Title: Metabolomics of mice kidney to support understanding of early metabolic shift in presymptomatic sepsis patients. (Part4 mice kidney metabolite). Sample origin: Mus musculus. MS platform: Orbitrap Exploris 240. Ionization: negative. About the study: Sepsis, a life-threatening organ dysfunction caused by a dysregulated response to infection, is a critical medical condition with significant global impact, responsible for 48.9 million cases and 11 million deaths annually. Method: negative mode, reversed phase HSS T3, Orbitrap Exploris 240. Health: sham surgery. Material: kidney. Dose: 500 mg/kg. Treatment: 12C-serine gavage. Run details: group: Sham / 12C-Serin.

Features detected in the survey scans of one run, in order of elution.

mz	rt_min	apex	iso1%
380.924	1.45	1.0e5	-
382.921	1.45	8.0e4	-
285.939	1.45	7.4e4	-
354.976	1.45	5.4e4	-
219.099	1.46	2.9e5	-
119.035	1.46	1.8e5	-
203.067	1.46	1.7e5	-
267.994	1.46	1.0e5	-
370.047	1.47	3.7e5	-
220.083	1.47	3.4e5	7
283.078	1.47	2.4e5	10
259.986	1.47	2.4e5	-
160.062	1.47	2.2e5	-
417.917	1.47	2.0e5	25
324.094	1.47	2.0e5	-
374.042	1.47	1.8e5	-
388.058	1.47	1.6e5	-
284.047	1.47	1.5e5	-
266.088	1.47	1.5e5	-
308.971	1.47	1.3e5	-
103.004	1.47	1.1e5	-
101.024	1.47	1.1e5	-
352.997	1.47	8.5e4	-
249.958	1.47	8.3e4	-
384.072	1.47	8.2e4	-
300.989	1.47	6.4e4	-
241.926	1.47	6.1e4	-
204.960	1.47	5.5e4	-
363.027	1.47	5.5e4	-
215.997	1.47	5.2e4	-
337.125	1.47	4.7e4	-
317.020	1.49	7.8e4	-
187.019	1.50	2.1e5	-
131.035	1.50	1.5e5	-
237.062	1.50	1.1e5	-
289.973	1.50	8.0e4	-
178.880	1.51	2.2e5	-
277.904	1.51	2.1e5	-
183.848	1.51	1.9e5	-
110.958	1.51	1.9e5	-
309.887	1.51	1.6e5	-
183.879	1.51	1.4e5	-
260.940	1.51	1.3e5	-
263.038	1.51	1.2e5	-
185.845	1.51	1.2e5	-
311.884	1.51	1.2e5	-
271.915	1.51	1.2e5	-
159.869	1.51	1.1e5	-
219.009	1.51	9.6e4	-
180.879	1.51	9.1e4	-
185.876	1.51	7.6e4	-
113.024	1.51	7.1e4	-
235.938	1.51	6.4e4	-
387.987	1.51	6.1e4	-
257.819	1.52	1.4e5	-
228.846	1.52	1.3e5	-
220.814	1.52	7.9e4	-
218.817	1.52	7.7e4	-
170.871	1.52	5.5e4	-
168.836	1.52	4.7e4	-
195.811	1.53	3.2e5	-
297.955	1.53	2.8e5	-
137.899	1.53	2.2e5	-
197.902	1.53	2.1e5	-
199.805	1.53	1.9e5	-
163.847	1.53	1.8e5	-
271.105	1.53	1.8e5	10
161.850	1.53	1.7e5	-
219.845	1.53	1.6e5	-
209.834	1.53	1.5e5	-
238.875	1.53	1.3e5	-
148.879	1.53	1.2e5	-
347.910	1.53	1.0e5	-
144.923	1.53	9.7e4	-
229.874	1.53	9.4e4	-
219.863	1.53	8.8e4	-
187.873	1.53	8.8e4	-
230.843	1.53	8.7e4	-
173.926	1.53	8.5e4	-
129.867	1.53	8.4e4	-
85.947	1.53	8.1e4	-
119.908	1.53	7.9e4	-
180.973	1.53	7.7e4	-
199.899	1.53	7.3e4	-
153.913	1.53	7.0e4	-
123.902	1.53	6.8e4	-
189.870	1.53	6.4e4	-
248.904	1.53	6.2e4	-
329.901	1.53	6.0e4	-
240.871	1.53	5.8e4	-
165.844	1.53	5.7e4	-
267.908	1.53	5.5e4	-
133.907	1.53	5.3e4	-
259.816	1.53	5.2e4	-
311.934	1.53	5.1e4	-
349.908	1.53	5.0e4	-
123.878	1.53	4.9e4	-
116.929	1.54	2.9e5	-
129.936	1.54	2.3e5	-
287.136	1.54	1.8e5	-
307.984	1.54	1.7e5	-
153.982	1.54	1.6e5	-
170.941	1.54	1.4e5	-
163.941	1.54	1.4e5	-
233.078	1.54	1.3e5	-
101.941	1.54	1.2e5	-
347.071	1.54	1.1e5	-
302.055	1.54	9.3e4	-
272.027	1.54	8.9e4	-
143.935	1.54	7.6e4	-
277.936	1.54	7.0e4	-
222.098	1.54	6.3e4	-
229.987	1.54	5.7e4	-
274.985	1.54	5.7e4	-
162.893	1.54	4.7e4	-
209.067	1.54	4.7e4	-
216.099	1.55	3.2e5	-
191.020	1.55	3.1e5	-
279.036	1.55	2.5e5	-
290.099	1.55	2.5e5	-
162.982	1.55	2.3e5	-
261.073	1.55	2.1e5	-
243.062	1.55	2.0e5	-
199.072	1.55	1.8e5	-
303.131	1.55	1.6e5	-
159.078	1.55	1.6e5	-
203.067	1.55	1.3e5	-
157.931	1.55	1.1e5	-
185.057	1.55	1.1e5	-
337.125	1.55	1.0e5	-
345.214	1.55	1.0e5	-
337.039	1.55	9.8e4	-
128.035	1.55	9.6e4	-
267.012	1.55	8.6e4	-
377.049	1.55	8.1e4	-
413.033	1.55	7.7e4	-
154.947	1.55	7.2e4	-
189.940	1.55	6.4e4	-
305.971	1.55	6.4e4	-
336.091	1.55	5.5e4	-
197.940	1.55	5.1e4	-
205.035	1.55	4.9e4	-
253.050	1.55	4.6e4	-
258.075	1.55	4.5e4	-
287.002	1.56	2.5e5	30
129.019	1.56	2.4e5	-
111.009	1.56	1.9e5	-
254.015	1.56	1.9e5	-
142.999	1.56	1.6e5	-
355.009	1.56	1.5e5	-
208.986	1.56	1.3e5	-
229.048	1.56	9.2e4	-
289.937	1.56	8.1e4	-
325.913	1.56	8.0e4	-
85.030	1.56	7.3e4	-
279.908	1.56	7.2e4	-
162.839	1.58	3.7e5	-
160.842	1.58	3.5e5	-
134.865	1.58	3.3e5	-
315.885	1.58	3.1e5	-
317.881	1.58	1.8e5	-
253.131	1.58	1.1e5	-
339.838	1.58	8.8e4	-
256.955	1.58	5.7e4	-
71.014	1.60	1.8e5	-
119.035	1.60	1.4e5	-
227.937	1.60	1.3e5	-
232.939	1.60	1.0e5	-
320.955	1.60	1.0e5	-
222.911	1.60	9.1e4	-
319.947	1.60	8.4e4	-
159.011	1.60	8.1e4	-
390.870	1.60	7.9e4	24
183.947	1.60	5.9e4	-
72.993	1.60	4.7e4	-
257.879	1.61	2.4e5	5
215.937	1.61	1.8e5	-
125.018	1.61	1.7e5	-
177.913	1.61	1.3e5	-
223.901	1.61	1.3e5	20
228.081	1.61	9.6e4	-
171.947	1.61	6.9e4	-
275.089	1.62	3.3e5	8
207.051	1.62	2.5e5	-
245.126	1.62	1.7e5	-
179.910	1.62	4.5e4	-
331.916	1.63	8.1e4	-
100.934	1.65	2.3e5	-
197.808	1.65	2.0e5	-
255.822	1.65	1.5e5	-
257.819	1.65	1.4e5	-
259.816	1.65	5.0e4	-
273.910	1.65	4.8e4	-
221.842	1.66	1.4e5	-
173.093	1.66	5.1e4	-
195.811	1.67	1.8e5	-
287.926	1.67	1.3e5	-
199.805	1.67	1.0e5	-
289.923	1.67	8.6e4	-
251.949	1.67	6.4e4	-
